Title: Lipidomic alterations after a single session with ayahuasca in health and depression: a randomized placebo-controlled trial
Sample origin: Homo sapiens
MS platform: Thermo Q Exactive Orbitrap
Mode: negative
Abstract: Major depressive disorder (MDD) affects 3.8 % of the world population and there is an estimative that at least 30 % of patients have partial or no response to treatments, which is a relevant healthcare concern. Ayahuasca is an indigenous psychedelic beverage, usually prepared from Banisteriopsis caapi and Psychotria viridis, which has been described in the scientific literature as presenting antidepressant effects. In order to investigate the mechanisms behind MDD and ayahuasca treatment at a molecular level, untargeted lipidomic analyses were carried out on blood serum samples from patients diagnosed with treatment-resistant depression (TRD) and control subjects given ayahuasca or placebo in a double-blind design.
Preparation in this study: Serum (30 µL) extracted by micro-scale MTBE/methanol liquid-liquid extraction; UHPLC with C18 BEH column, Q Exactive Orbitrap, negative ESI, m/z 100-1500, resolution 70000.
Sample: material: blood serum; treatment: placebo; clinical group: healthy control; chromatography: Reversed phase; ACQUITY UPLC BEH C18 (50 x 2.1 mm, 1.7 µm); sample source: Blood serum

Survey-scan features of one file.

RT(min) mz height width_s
3.91 336.8937 1.7e5 27
3.91 495.2250 1.0e5 9
3.91 396.8762 7.3e4 17
3.91 225.1494 7.3e4 17
3.92 469.8852 3.6e5 138
3.92 149.0094 7.4e4 10
3.93 224.0232 1.1e5 91
3.93 572.8048 9.7e4 61
3.93 156.9514 9.1e4 44
3.93 183.0047 7.6e4 40
3.93 251.1481 7.2e4 21
3.94 209.9341 2.6e5 165
3.94 157.0505 9.2e4 43
3.94 145.0869 7.4e4 19
3.94 173.0454 7.2e4 27
3.96 114.9363 8.3e4 8
3.98 136.9360 7.6e4 18
3.99 494.8280 9.7e4 15
3.99 136.8630 8.5e4 15
3.99 426.8528 8.4e4 23
3.99 235.9208 7.5e4 53
4.00 125.9002 1.3e5 35
4.00 301.1655 7.8e4 12
4.00 301.0777 7.0e4 10
4.02 146.9598 1.4e5 29
4.02 512.8385 1.2e5 18
4.02 332.8837 9.3e4 65
4.02 299.1496 7.7e4 7
4.03 393.9039 2.4e5 127
4.03 352.8569 7.7e4 18
4.03 259.1551 7.3e4 16
4.03 396.1462 7.2e4 23
4.03 375.1661 7.0e4 42
4.04 171.0663 7.5e4 8
4.05 140.9723 1.3e5 16
4.05 216.9177 1.3e5 12
4.05 146.9184 8.5e4 24
4.05 245.1031 8.1e4 4
4.07 278.0006 3.3e5 193
4.07 219.9991 9.9e4 26
4.08 436.8585 7.2e4 18
4.12 410.1622 9.4e4 46
4.12 161.0454 8.5e4 51
4.12 614.9841 7.9e4 23
4.16 172.1059 7.1e4 10
4.18 316.9249 1.0e5 69
4.18 418.9130 8.4e4 23
4.18 186.1135 8.2e4 18
4.18 401.2179 7.7e4 43
4.18 194.9399 7.5e4 18
4.20 221.0666 7.9e4 17
4.23 140.9734 1.2e5 7
4.23 136.8630 7.5e4 12
4.24 225.1133 7.6e4 37
4.24 254.9067 7.1e4 58
4.25 357.1919 8.9e4 13
4.25 415.2339 8.0e4 7
4.25 417.3223 7.3e4 48
4.25 379.0035 7.2e4 8
4.26 157.9941 9.2e4 36
4.26 169.0169 9.0e4 53
4.26 299.1500 8.4e4 15
4.26 230.9345 7.5e4 27
4.27 271.2281 9.2e4 146
4.29 217.0171 1.2e5 48
4.30 331.2643 1.5e5 11
4.30 216.9157 1.1e5 7
4.30 274.8795 6.9e4 16
4.30 534.8207 6.9e4 10
4.31 146.9605 1.4e5 10
4.31 129.0193 9.0e4 99
4.31 512.8383 8.6e4 36
4.32 378.9849 9.1e4 14
4.32 222.9764 9.0e4 7
4.33 313.1652 1.0e5 50
4.33 329.9587 7.1e4 6
4.33 258.9163 6.9e4 16
4.35 141.0113 2.7e5 26
4.35 281.2622 1.1e5 8
4.35 387.2025 9.5e4 23
4.35 455.2137 8.5e4 9
4.35 419.2834 8.4e4 7
4.35 300.0807 8.3e4 17
4.35 213.1136 7.7e4 6
4.35 301.0776 7.2e4 34
4.36 355.0106 1.0e5 38
4.36 449.2757 7.2e4 5
4.37 307.9930 2.6e5 125
4.37 439.2375 2.5e5 8
4.37 215.1652 1.1e5 13
4.37 428.9149 7.5e4 7
4.37 403.1965 7.2e4 5
4.38 149.0606 1.0e5 15
4.38 155.1077 1.0e5 64
4.38 188.9718 7.2e4 36
4.38 282.9480 7.0e4 12
4.38 172.9501 6.9e4 7
4.40 345.1552 8.7e4 16
4.40 256.9580 8.4e4 38
4.40 381.0327 8.2e4 17
